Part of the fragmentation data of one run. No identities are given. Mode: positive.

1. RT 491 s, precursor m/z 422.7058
- main peaks, 10-100%: 229.046,257.029,258.029
- other peaks, 0-10%: 120.076,230.034,247.069,251.058,259.052,295.146,351.028,369.118,376.111,377.098,403.097

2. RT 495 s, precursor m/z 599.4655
- main peaks, 10-100%: 529.042,530.080,541.068,556.069,557.050,558.036,559.076,581.082,583.039
- other peaks, 0-10%: 513.052,555.192,571.093,580.180,582.071

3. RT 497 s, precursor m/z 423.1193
- main peaks, 10-100%: 229.120,247.007,251.134,256.999,258.078,295.081,324.369,325.303,405.270
- other peaks, 0-10%: 195.126,205.174,378.422,401.980,406.329

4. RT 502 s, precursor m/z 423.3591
- main peaks, 10-100%: 229.064,251.107,257.037,258.032,324.309,336.204,361.147,376.072,380.201,395.227,404.176,405.221,407.116,411.010

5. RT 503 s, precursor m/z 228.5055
- main peaks, 10-100%: 137.366,173.147,181.990,209.228

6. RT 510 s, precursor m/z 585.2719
- main peaks, 10-100%: 515.062,542.059,543.056,545.020,557.071,558.061,567.054
- other peaks, 0-10%: 526.952,529.094,539.093,540.107,541.085,568.143,569.982

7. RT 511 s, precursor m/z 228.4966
- main peaks, 10-100%: 125.084,172.334,209.112,210.021

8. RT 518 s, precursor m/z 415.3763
- main peaks, 10-100%: 119.094,133.064,277.035,295.077
- other peaks, 0-10%: 117.041,120.106,127.024,134.078,246.993,259.065,278.079,279.102,397.131

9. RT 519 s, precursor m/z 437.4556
- main peaks, 10-100%: 257.004,303.082,304.058
- other peaks, 0-10%: 171.022,175.053,271.011,272.087,283.147,293.084,307.084,404.082,406.073,407.236,408.157

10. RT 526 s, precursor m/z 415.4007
- main peaks, 10-100%: 119.078,133.066,271.179,295.030,397.175
- other peaks, 0-10%: 120.083,126.997,151.121,247.080,277.055,279.126,395.256,396.199,398.178

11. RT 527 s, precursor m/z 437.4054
- main peaks, 10-100%: 256.998,271.054,272.062,303.119
- other peaks, 0-10%: 161.090,258.026,273.138,336.185,404.158,405.154,418.091,418.268,419.238,421.109

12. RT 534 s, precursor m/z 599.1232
- main peaks, 10-100%: 529.078,539.088,548.169,557.028,558.040,579.075,580.027,581.054,582.002,583.023
- other peaks, 0-10%: 555.974,566.136,570.975,573.009

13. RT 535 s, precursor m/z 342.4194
- main peaks, 10-100%: 184.221,186.224,187.137,200.144,201.169,340.370
- other peaks, 0-10%: 136.975,155.060,198.146,198.999,230.992,240.163,282.253,324.292

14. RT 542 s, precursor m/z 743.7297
- main peaks, 10-100%: 513.219,539.173,540.215,551.239,567.220,569.192,570.224,683.333,713.350,714.318,725.328
- other peaks, 0-10%: 511.199,541.199,726.326

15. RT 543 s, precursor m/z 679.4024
- main peaks, 10-100%: 591.058,592.073,594.091,595.052,596.025,619.044,621.033,622.053,636.050,637.044,638.044,661.057
- other peaks, 0-10%: 579.043,620.096

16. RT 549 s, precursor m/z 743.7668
- main peaks, 10-100%: 365.027,395.068,539.188,540.182,551.219,567.153,569.174,570.213,683.332,695.323,713.323,714.323,715.317,725.322

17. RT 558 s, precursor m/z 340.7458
- main peaks, 10-100%: 155.148,156.059,186.238,200.152
- other peaks, 0-10%: 136.928,170.022,184.163,187.192,201.233,207.022,253.136,255.210,322.051,322.966

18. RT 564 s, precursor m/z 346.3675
- main peaks, 10-100%: 130.078,175.140,318.195,328.159,329.172
- other peaks, 0-10%: 163.171,172.067,173.100,191.172,217.235,316.100,319.170

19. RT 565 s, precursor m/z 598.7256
- main peaks, 10-100%: 539.018,540.031,554.085,555.068,556.042,557.008,558.012,579.038,580.203,580.991
- other peaks, 0-10%: 521.053,565.060,566.021,582.110

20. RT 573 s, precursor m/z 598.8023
- main peaks, 10-100%: 555.090,556.073,557.033,579.045,581.037
- other peaks, 0-10%: 305.150,391.198,518.094,539.046,558.044,565.021,566.164,580.073,582.056

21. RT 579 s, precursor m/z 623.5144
- main peaks, 10-100%: 369.104,423.192,424.226,441.175,477.144,478.235,495.285,551.147,552.124,569.252,570.191,606.862
- other peaks, 0-10%: 351.194,571.129

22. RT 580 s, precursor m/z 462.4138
- main peaks, 10-100%: 175.070,342.142,360.182,361.141,402.178,403.278,414.220,421.317,426.167,427.237,444.206,445.239
- other peaks, 0-10%: 384.209,422.326

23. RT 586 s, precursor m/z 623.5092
- main peaks, 10-100%: 423.213,495.301,544.953,562.976,569.168,572.954,574.023,581.034,582.067,591.992,595.044,596.068,604.995,606.099

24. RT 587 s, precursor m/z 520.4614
- main peaks, 10-100%: 184.049,502.313,503.256
- other peaks, 0-10%: 504.258

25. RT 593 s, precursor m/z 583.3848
- main peaks, 10-100%: 541.057,542.023,565.019,566.000
- other peaks, 0-10%: 507.986,523.049,524.084,526.075,543.019,550.021,566.998

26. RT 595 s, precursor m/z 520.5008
- main peaks, 10-100%: 184.042,460.081,483.196,501.180,502.274,502.658,503.351,504.256
- other peaks, 0-10%: 176.997,266.081,324.132,483.893,485.226,494.183

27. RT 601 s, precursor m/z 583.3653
- main peaks, 10-100%: 541.040,542.047,565.030,566.045
- other peaks, 0-10%: 349.159,508.011,523.041,526.024,543.032,549.955,550.983,553.083,555.097,567.028

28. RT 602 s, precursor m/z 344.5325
- main peaks, 10-100%: 102.124,120.120,240.188,282.245,283.319,300.344,328.168
- other peaks, 0-10%: 121.009,230.963,272.959,304.147,325.147,326.196,327.170

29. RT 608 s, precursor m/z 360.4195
- main peaks, 10-100%: 175.152,332.207,342.191,343.164
- other peaks, 0-10%: 130.024,133.141,156.020,170.096,176.143,177.213,186.027,187.044,314.121,333.195

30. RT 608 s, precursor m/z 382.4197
- main peaks, 10-100%: 196.002,352.121,364.131
- other peaks, 0-10%: 152.056,196.953,199.116,219.897,248.039,301.996,313.056,314.108,326.053,340.116,365.171

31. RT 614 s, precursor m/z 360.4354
- main peaks, 10-100%: 175.184,177.177,332.198,342.184,343.164
- other peaks, 0-10%: 130.040,156.083,170.029,176.171,186.108,189.136,205.208,290.099,333.181

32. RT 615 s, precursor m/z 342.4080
- main peaks, 10-100%: 156.064,159.101,173.127,201.104,213.116,234.126,246.068,248.081,274.133,283.072,286.102,288.062,289.144,300.084

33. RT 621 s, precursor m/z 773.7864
- main peaks, 10-100%: 413.140,414.146,416.123,609.093,610.121,713.235,742.287,743.258,744.302
- other peaks, 0-10%: 415.182,598.108,724.327,745.285,755.275

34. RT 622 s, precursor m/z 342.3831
- main peaks, 10-100%: 170.060,173.110,186.239,187.136,213.138,246.076,274.116,283.097,286.133,288.121,289.142,300.126,312.176,324.121

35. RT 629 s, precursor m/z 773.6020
- main peaks, 10-100%: 413.140,414.126,415.124,596.120,598.164,609.134,610.105,724.220,742.283,743.252,744.282,754.293,755.260
- other peaks, 0-10%: 611.132

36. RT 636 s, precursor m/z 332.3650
- main peaks, 10-100%: 177.080,223.098,240.244,274.174,313.125
- other peaks, 0-10%: 152.117,169.984,192.120,204.222,251.995,285.266,301.114,312.209,313.322

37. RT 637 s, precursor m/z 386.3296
- main peaks, 10-100%: 175.159,368.189,369.189
- other peaks, 0-10%: 168.098,176.101,182.081,212.072,213.111,281.151,314.156,326.158,342.178,358.220

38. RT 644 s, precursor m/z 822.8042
- main peaks, 10-100%: 266.113,384.169,385.146,400.128,401.118,545.191,561.197,562.221,645.246,646.310,661.235,662.226
- other peaks, 0-10%: 402.183,546.269

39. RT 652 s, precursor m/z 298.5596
- main peaks, 10-100%: 133.146,143.140,156.053,158.178,239.052,255.271,279.115,280.240,296.178,296.772
- other peaks, 0-10%: 261.145

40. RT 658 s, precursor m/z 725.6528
- main peaks, 10-100%: 405.300,417.264,423.291,424.308,435.276,436.275,453.290,454.263,677.321,694.872,695.420,696.413,707.398
- other peaks, 0-10%: 708.408

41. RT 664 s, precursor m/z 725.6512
- main peaks, 10-100%: 405.272,417.279,423.306,435.307,436.318,453.258,454.245,677.427,695.345,696.336,705.305,707.316,708.239,709.342

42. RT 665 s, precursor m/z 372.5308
- main peaks, 10-100%: 175.076,198.058,201.140,324.112,353.253,354.175,355.170
- other peaks, 0-10%: 185.994,187.042,258.992,268.133,316.167,328.362,344.080

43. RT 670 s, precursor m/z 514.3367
- main peaks, 10-100%: 478.248,496.261,497.238
- other peaks, 0-10%: 175.163,292.122,324.186,342.156,450.295,460.269,461.254,468.299,479.265,481.219,486.268

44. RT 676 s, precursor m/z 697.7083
- main peaks, 10-100%: 405.319,417.305,423.248,435.314,436.302,453.288,454.289,679.264
- other peaks, 0-10%: 251.080,277.124,453.885,666.996,667.360,679.018

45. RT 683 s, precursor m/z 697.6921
- main peaks, 10-100%: 405.298,423.345,435.285,436.315,453.269,454.291,679.195,679.600,680.404
- other peaks, 0-10%: 417.311,599.540,662.595,667.308,678.503

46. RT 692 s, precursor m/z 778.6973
- main peaks, 10-100%: 435.302,617.177,697.313,718.366,734.246,742.341,758.359,759.105,759.451,770.319,776.396
- other peaks, 0-10%: 615.265,697.089,717.111

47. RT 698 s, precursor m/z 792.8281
- main peaks, 10-100%: 298.055,370.127,384.160,385.103,531.207,532.182,559.193,560.159,575.255,631.208,632.198,645.269,646.260
- other peaks, 0-10%: 266.089

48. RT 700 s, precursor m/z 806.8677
- main peaks, 10-100%: 384.160,385.146,545.207,546.244,645.258,646.236
- other peaks, 0-10%: 266.079,267.071,284.133,386.149,402.208,563.212,647.317

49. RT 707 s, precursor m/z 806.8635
- main peaks, 10-100%: 266.083,384.151,385.167,545.239,546.192,645.245,646.234
- other peaks, 0-10%: 267.056,284.099,386.156,402.165,547.201,647.260

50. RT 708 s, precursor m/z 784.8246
- main peaks, 10-100%: 244.091,262.106,263.114,362.153,523.213,756.269
- other peaks, 0-10%: 234.135,441.203,494.899,496.306,524.172,541.130,542.169,623.278

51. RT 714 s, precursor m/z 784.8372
- main peaks, 10-100%: 234.129,244.127,262.127,263.083,362.173,523.212,541.188
- other peaks, 0-10%: 245.097,363.149,441.201,495.181,524.213,623.236,756.367

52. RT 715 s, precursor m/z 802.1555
- main peaks, 10-100%: 784.372,785.285
- other peaks, 0-10%: 541.137

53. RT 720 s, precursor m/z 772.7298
- main peaks, 10-100%: 350.212,384.155,385.133,511.221,512.224,545.214,611.282,612.242,645.274,646.250
- other peaks, 0-10%: 266.074,351.154,402.140,613.323

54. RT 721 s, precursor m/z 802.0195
- main peaks, 10-100%: 784.392,785.323

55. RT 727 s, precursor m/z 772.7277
- main peaks, 10-100%: 266.086,350.167,384.119,385.155,511.240,512.251,545.209,611.230,612.232,645.232,646.215
- other peaks, 0-10%: 609.109,693.384,753.275

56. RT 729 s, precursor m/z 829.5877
- main peaks, 10-100%: 244.124,262.122,541.147,784.336,785.289
- other peaks, 0-10%: 362.181,523.190,540.869,542.135,769.465,783.186,783.661,809.225,810.012

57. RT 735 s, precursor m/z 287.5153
- main peaks, 10-100%: 123.078,135.047,161.057,162.978,175.067,177.045,189.066,203.159,230.084,259.128,268.225,269.186,270.204
- other peaks, 0-10%: 195.865

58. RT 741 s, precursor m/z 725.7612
- main peaks, 10-100%: 405.331,417.274,423.289,435.277,436.299,453.270,454.309,707.488
- other peaks, 0-10%: 277.150,399.309,424.255,689.510,695.417,708.391

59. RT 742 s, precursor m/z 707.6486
- main peaks, 10-100%: 377.299,399.360,405.276,417.283,418.294,435.263,436.332,453.308,631.418,688.901,689.385,690.457
- other peaks, 0-10%: 263.209,295.189

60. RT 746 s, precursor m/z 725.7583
- main peaks, 10-100%: 405.281,417.328,423.320,435.310,436.307,453.306,454.290
- other peaks, 0-10%: 251.165,277.223,689.391,695.308,707.124,707.423,708.489

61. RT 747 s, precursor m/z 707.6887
- main peaks, 10-100%: 399.332,405.304,417.314,418.297,435.296,436.285,453.288,689.461,690.421
- other peaks, 0-10%: 313.262,359.323,377.246,419.286,631.400

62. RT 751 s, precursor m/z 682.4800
- main peaks, 10-100%: 301.030,322.995,324.005,382.128
- other peaks, 0-10%: 279.005,280.003,293.977,308.002,325.006,383.141,652.236,665.292

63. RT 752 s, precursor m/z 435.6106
- main peaks, 10-100%: 195.075,249.101,251.169,252.200,263.187,277.151,291.172,341.255,375.199,393.265,399.234,405.268,417.269,418.323

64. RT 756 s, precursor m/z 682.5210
- main peaks, 10-100%: 301.135,323.010,323.965,382.170,410.153,460.200,536.209,665.285
- other peaks, 0-10%: 294.065,325.138,383.206,411.094,664.304,666.266

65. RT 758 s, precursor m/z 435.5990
- main peaks, 10-100%: 249.117,251.166,252.158,263.145,275.150,277.159,278.174,291.170,305.209,391.315,393.228,399.319,405.283,417.297

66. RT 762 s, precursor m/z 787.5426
- main peaks, 10-100%: 409.277,417.265,435.301,436.323,453.245,689.461,707.407
- other peaks, 0-10%: 251.168,603.327,671.482,705.361,706.493,708.416,768.367

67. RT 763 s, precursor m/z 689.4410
- main peaks, 10-100%: 417.259,687.324
- other peaks, 0-10%: 263.125,265.196,266.152,399.249,409.297,418.280,419.250,435.238,515.347,671.164,671.468,672.363

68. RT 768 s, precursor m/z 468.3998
- main peaks, 10-100%: 342.130,360.166,440.211,450.236,451.245
- other peaks, 0-10%: 175.151,264.049,294.131,343.209,358.182,368.229,386.168,441.306,449.211

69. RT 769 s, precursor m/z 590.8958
- main peaks, 10-100%: 411.340,412.318,429.329,553.354
- other peaks, 0-10%: 400.194,401.189,430.351,533.198,546.979,554.357,555.409,570.999,572.024,573.144

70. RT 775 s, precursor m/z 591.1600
- main peaks, 10-100%: 411.386,412.360,429.295,462.161,553.388,554.392,571.340,572.008,572.435,573.139,574.388,577.137,581.675,589.311

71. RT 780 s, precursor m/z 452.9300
- main peaks, 10-100%: 295.157,309.186,312.359,313.360,325.174,411.196,413.185
- other peaks, 0-10%: 184.232,311.178,410.240,432.144,432.518,432.908,433.158

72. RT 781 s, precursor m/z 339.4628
- main peaks, 10-100%: 255.203,303.299,321.274,322.247
- other peaks, 0-10%: 135.180,185.115,199.163,209.216,213.154,227.167,237.188,241.185,269.161,304.291

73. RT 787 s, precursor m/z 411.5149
- main peaks, 10-100%: 191.081,393.302,394.278
- other peaks, 0-10%: 173.072,175.132,192.104,201.076,213.073,215.084,231.157,267.146,268.178,269.167,323.133

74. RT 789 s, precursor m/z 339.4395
- main peaks, 10-100%: 111.111,123.051,155.053,163.156,188.178,213.110,268.210,269.114,297.090,302.712,303.248,314.022,321.314,322.329

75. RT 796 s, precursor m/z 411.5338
- main peaks, 10-100%: 172.968,191.078,393.289,394.344
- other peaks, 0-10%: 175.037,187.059,215.080,231.078,253.235,255.140,283.186,309.165,364.171,392.107

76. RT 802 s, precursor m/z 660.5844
- main peaks, 10-100%: 317.198,318.224,364.126,365.183,380.317,381.301,658.396
- other peaks, 0-10%: 336.143,410.262,411.124,412.147,489.276,640.397,641.366

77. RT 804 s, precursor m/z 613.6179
- main peaks, 10-100%: 331.138,357.043,376.680,415.224,469.324,502.145,576.492,577.333,594.385,594.700,595.249,596.380,597.057,597.409

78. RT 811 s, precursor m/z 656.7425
- main peaks, 10-100%: 408.188,410.179,411.127,434.669
- other peaks, 0-10%: 324.204,364.193,409.176,424.164,425.245,435.711,538.150,636.437,637.409,639.192

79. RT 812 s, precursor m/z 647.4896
- main peaks, 10-100%: 235.026,291.087,329.121,347.169,385.199,441.277,442.277,527.360,591.340,592.247,599.362,601.355,629.279,645.291

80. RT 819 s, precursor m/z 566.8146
- main peaks, 10-100%: 341.269,342.317,387.232,387.764,388.255
- other peaks, 0-10%: 199.053,385.748,388.731,389.282,389.965,415.306,417.108,508.191,509.256

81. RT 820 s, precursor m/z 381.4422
- main peaks, 10-100%: 142.116,185.054,297.209,311.303,321.241,339.111,341.103,357.867,360.055,361.011,362.074,362.372,362.932,363.294

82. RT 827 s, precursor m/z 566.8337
- main peaks, 10-100%: 313.256,323.103,327.107,357.268,387.218,463.331,511.409,547.333,548.520,549.472,551.412
- other peaks, 0-10%: 177.053,397.192,471.070

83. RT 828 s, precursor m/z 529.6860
- main peaks, 10-100%: 235.202,323.240,413.712,449.084,466.367,468.075,483.323,485.199,489.325,492.584,506.611,509.681,511.197,512.399

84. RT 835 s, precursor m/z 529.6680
- main peaks, 10-100%: 349.091,360.390,361.410,367.172,388.370,401.238,461.304,470.354,473.288,483.255,485.250,510.299,511.270,512.237

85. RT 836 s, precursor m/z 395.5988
- main peaks, 10-100%: 251.135,269.161,270.127,293.161,307.225,311.200,312.154,325.251,377.267,378.295
- other peaks, 0-10%: 227.081,241.041,294.288,308.286

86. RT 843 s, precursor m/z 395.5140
- main peaks, 10-100%: 251.131,269.179,293.223,297.105,311.156,312.161,325.178,335.331,377.317,378.292
- other peaks, 0-10%: 241.155,271.142,337.317,376.397

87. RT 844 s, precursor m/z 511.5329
- main peaks, 10-100%: 255.132,256.180,283.239,327.266,342.145,361.117,457.804,475.371,477.331,492.310,493.177,494.383,495.230,495.962

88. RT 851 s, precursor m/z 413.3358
- main peaks, 10-100%: 188.981,301.096,302.089
- other peaks, 0-10%: 170.869,171.063,190.032,393.140,395.365,396.289,397.216

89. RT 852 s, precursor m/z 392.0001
- main peaks, 10-100%: 148.985,149.981,167.044,279.019
- other peaks, 0-10%: 167.992,259.944,260.767,280.060,281.114,375.329

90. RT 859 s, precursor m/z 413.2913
- main peaks, 10-100%: 170.924,188.945,217.070,255.240,267.130,269.196,301.112,309.235,375.341,379.250,393.272,394.319,395.175,396.335

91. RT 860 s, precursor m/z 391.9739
- main peaks, 10-100%: 148.998,166.956,279.069
- other peaks, 0-10%: 113.061,149.953,225.097,235.003,260.089,268.087,269.144,278.301,279.788,280.111,375.230

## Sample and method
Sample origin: Fungi
Instrument: amaZon X
Preparation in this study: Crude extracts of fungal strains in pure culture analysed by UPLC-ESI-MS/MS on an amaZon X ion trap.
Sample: setting: root endosphere isolate; material: crude extract of pure fungal culture; method: UPLC-ESI-MS/MS, amaZon X
Study: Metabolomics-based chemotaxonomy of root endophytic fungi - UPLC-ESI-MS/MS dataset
